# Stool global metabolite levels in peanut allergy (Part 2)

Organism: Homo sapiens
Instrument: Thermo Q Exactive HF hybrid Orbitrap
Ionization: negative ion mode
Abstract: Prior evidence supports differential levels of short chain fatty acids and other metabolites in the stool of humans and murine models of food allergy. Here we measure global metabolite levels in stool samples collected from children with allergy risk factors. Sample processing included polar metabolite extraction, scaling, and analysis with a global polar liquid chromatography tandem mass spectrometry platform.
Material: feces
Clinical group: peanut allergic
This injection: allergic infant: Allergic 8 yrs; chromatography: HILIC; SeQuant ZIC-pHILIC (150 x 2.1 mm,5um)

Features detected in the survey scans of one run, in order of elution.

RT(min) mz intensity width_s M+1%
2.82 77.548 1.2e5 11 -
2.82 77.937 1.1e5 23 -
2.82 84.744 1.1e5 12 -
2.82 77.586 1.1e5 15 -
2.82 77.534 8.8e4 15 -
2.85 96.220 2.5e5 15 -
2.85 453.262 2.1e5 12 -
2.85 617.515 2.0e5 15 -
2.85 77.939 1.9e5 11 -
2.85 96.221 1.9e5 17 -
2.85 321.242 1.8e5 10 -
2.85 159.056 1.7e5 14 -
2.85 464.300 1.5e5 25 -
2.85 96.219 1.4e5 11 -
2.85 121.780 1.4e5 25 -
2.85 231.168 1.4e5 27 -
2.85 403.358 1.3e5 15 -
2.85 77.411 1.3e5 17 -
2.85 337.185 1.3e5 11 -
2.85 86.357 1.3e5 11 -
2.85 422.327 1.2e5 14 -
2.85 77.427 1.2e5 17 -
2.85 70.691 1.1e5 19 -
2.85 159.063 9.9e4 17 -
2.85 77.493 9.3e4 12 -
2.88 303.225 2.8e5 8 -
2.88 340.285 2.3e5 19 -
2.88 121.778 2.0e5 21 -
2.88 441.286 1.8e5 13 -
2.88 237.186 1.8e5 19 -
2.88 77.780 1.7e5 19 -
2.88 143.107 1.6e5 14 -
2.88 251.201 1.5e5 17 -
2.88 71.013 1.5e5 19 -
2.88 77.617 1.3e5 19 -
2.88 77.814 1.2e5 21 -
2.88 77.489 1.1e5 9 -
2.88 74.229 8.5e4 15 -
2.92 107.873 2.4e5 15 -
2.92 77.938 1.9e5 23 -
2.92 107.876 1.7e5 11 -
2.92 365.270 1.6e5 12 -
2.92 77.746 1.4e5 21 -
2.92 397.296 1.3e5 12 -
2.92 77.757 1.3e5 25 -
2.92 197.154 1.2e5 10 -
2.95 284.259 2.8e5 10 -
2.95 277.171 2.8e5 19 -
2.95 141.055 2.7e5 15 -
2.95 517.328 1.5e5 12 -
2.95 70.693 1.5e5 15 -
2.95 331.228 1.4e5 10 -
2.95 475.342 1.3e5 14 -
2.98 88.039 2.7e5 12 -
2.98 417.338 2.7e5 16 -
2.98 217.152 2.6e5 10 -
2.98 111.019 2.5e5 19 -
2.98 227.264 2.4e5 12 -
2.98 241.286 2.2e5 10 -
2.98 116.071 2.2e5 42 -
2.98 429.298 2.2e5 14 -
2.98 241.151 2.1e5 14 -
2.98 211.170 8.8e4 12 -
3.02 477.322 2.4e5 19 -
3.02 387.275 2.3e5 15 -
3.02 267.133 2.2e5 16 -
3.02 531.299 2.0e5 6 -
3.02 277.338 2.0e5 10 -
3.02 214.189 1.9e5 16 -
3.02 367.249 1.9e5 14 -
3.02 463.343 1.9e5 17 -
3.02 273.178 1.9e5 10 -
3.02 283.351 1.9e5 8 -
3.05 255.133 2.5e5 18 -
3.05 294.148 2.5e5 13 -
3.05 169.123 2.4e5 14 -
3.05 213.149 2.2e5 21 -
3.05 452.301 2.2e5 12 -
3.05 220.178 1.9e5 18 -
3.05 481.353 1.8e5 24 -
3.05 409.259 1.6e5 22 -
3.05 551.396 1.5e5 12 -
3.05 433.296 1.4e5 16 -
3.05 421.307 1.2e5 14 -
3.05 382.296 1.2e5 16 -
3.08 237.149 2.7e5 23 -
3.08 265.181 2.2e5 22 -
3.08 262.688 2.2e5 15 -
3.08 259.163 2.1e5 28 -
3.08 331.122 2.1e5 14 -
3.08 455.207 2.1e5 16 -
3.08 483.312 2.1e5 14 -
3.08 311.187 2.0e5 10 -
3.08 298.145 1.9e5 13 -
3.08 371.280 1.8e5 16 -
3.08 539.359 1.7e5 28 -
3.08 260.672 1.6e5 21 -
3.08 265.108 1.5e5 14 -
3.08 393.196 1.4e5 8 -
3.08 203.136 1.3e5 15 -
3.08 376.225 1.2e5 12 -
3.08 183.138 1.2e5 10 -
3.12 283.192 2.1e5 33 -
3.12 453.322 2.0e5 17 -
3.12 289.075 1.9e5 10 -
3.12 356.256 1.7e5 12 -
3.12 276.202 1.6e5 30 -
3.12 458.226 1.5e5 13 -
3.12 525.380 1.2e5 25 -
3.12 278.140 1.1e5 13 -
3.12 357.264 1.0e5 15 -
3.12 284.199 9.4e4 21 -
3.12 215.101 8.1e4 19 -
3.15 451.306 2.3e5 21 -
3.15 521.348 2.1e5 19 -
3.15 241.117 1.7e5 9 -
3.15 245.147 1.6e5 12 -
3.15 100.985 1.5e5 9 -
3.15 503.338 1.2e5 21 -
3.15 194.096 1.2e5 15 -
3.15 195.086 1.1e5 17 -
3.15 459.273 1.1e5 8 -
3.15 251.128 1.0e5 12 -
3.15 321.207 9.9e4 12 -
3.18 317.151 2.5e5 13 -
3.18 427.216 2.5e5 15 -
3.18 431.317 1.9e5 19 -
3.18 360.109 1.8e5 12 -
3.18 223.181 1.8e5 13 -
3.18 238.659 1.8e5 19 -
3.18 200.096 1.6e5 19 -
3.18 422.290 1.5e5 12 -
3.18 375.185 1.5e5 15 -
3.18 355.249 1.5e5 17 -
3.18 173.025 1.4e5 9 -
3.18 449.291 1.3e5 22 -
3.18 165.040 1.3e5 13 -
3.18 375.108 1.3e5 11 -
3.18 223.134 1.2e5 17 -
3.18 373.260 1.2e5 27 -
3.18 537.343 9.4e4 15 -
3.18 206.096 7.8e4 20 -
3.21 375.424 2.8e5 11 37
3.21 465.322 2.6e5 27 -
3.21 478.293 2.0e5 17 -
3.21 420.229 1.8e5 17 -
3.21 256.168 1.6e5 29 -
3.21 497.349 1.4e5 20 -
3.21 347.259 1.2e5 11 -
3.21 235.163 1.2e5 13 -
3.21 291.087 1.1e5 7 -
3.21 185.111 1.0e5 9 -
3.21 190.128 9.7e4 20 -
3.21 285.182 9.3e4 18 -
3.21 345.265 8.7e4 11 -
3.21 475.234 7.4e4 20 -
3.21 361.275 6.8e4 7 -
3.24 375.163 2.3e5 14 -
3.24 106.040 1.7e5 16 -
3.24 463.306 1.3e5 13 -
3.24 410.292 1.1e5 18 -
3.24 283.693 9.0e4 11 -
3.24 201.113 6.8e4 12 -
3.24 310.119 6.6e4 16 -
3.27 319.203 1.9e5 12 -
3.27 435.348 1.9e5 22 -
3.27 243.978 1.9e5 12 -
3.27 469.317 1.4e5 25 -
3.27 234.656 1.3e5 21 -
3.27 371.244 1.2e5 22 -
3.27 445.295 9.9e4 16 -
3.27 360.194 9.2e4 20 -
3.27 457.332 8.7e4 12 -
3.27 519.333 8.5e4 31 -
3.27 266.086 7.9e4 11 -
3.27 165.055 7.5e4 15 -
3.27 209.101 7.1e4 20 -
3.27 124.076 5.7e4 9 -
3.30 312.177 2.5e5 14 33
3.30 259.182 1.9e5 22 -
3.30 328.119 1.1e5 14 -
3.30 317.187 1.1e5 12 -
3.30 206.612 1.0e5 14 -
3.30 101.023 9.8e4 24 -
3.33 268.168 1.7e5 37 -
3.33 199.088 1.7e5 14 -
3.33 353.233 1.0e5 43 -
3.33 987.639 8.4e4 7 -
3.33 333.182 8.3e4 10 -
3.33 208.098 7.2e4 14 -
3.33 297.580 5.8e4 10 -
3.36 233.622 2.2e5 12 -
3.36 493.317 1.7e5 27 -
3.36 296.255 1.6e5 10 -
3.36 245.147 1.5e5 19 -
3.36 186.080 1.5e5 16 -
3.36 401.254 1.5e5 21 -
3.36 300.347 1.4e5 18 -
3.36 189.120 1.1e5 21 -
3.36 341.233 1.1e5 20 -
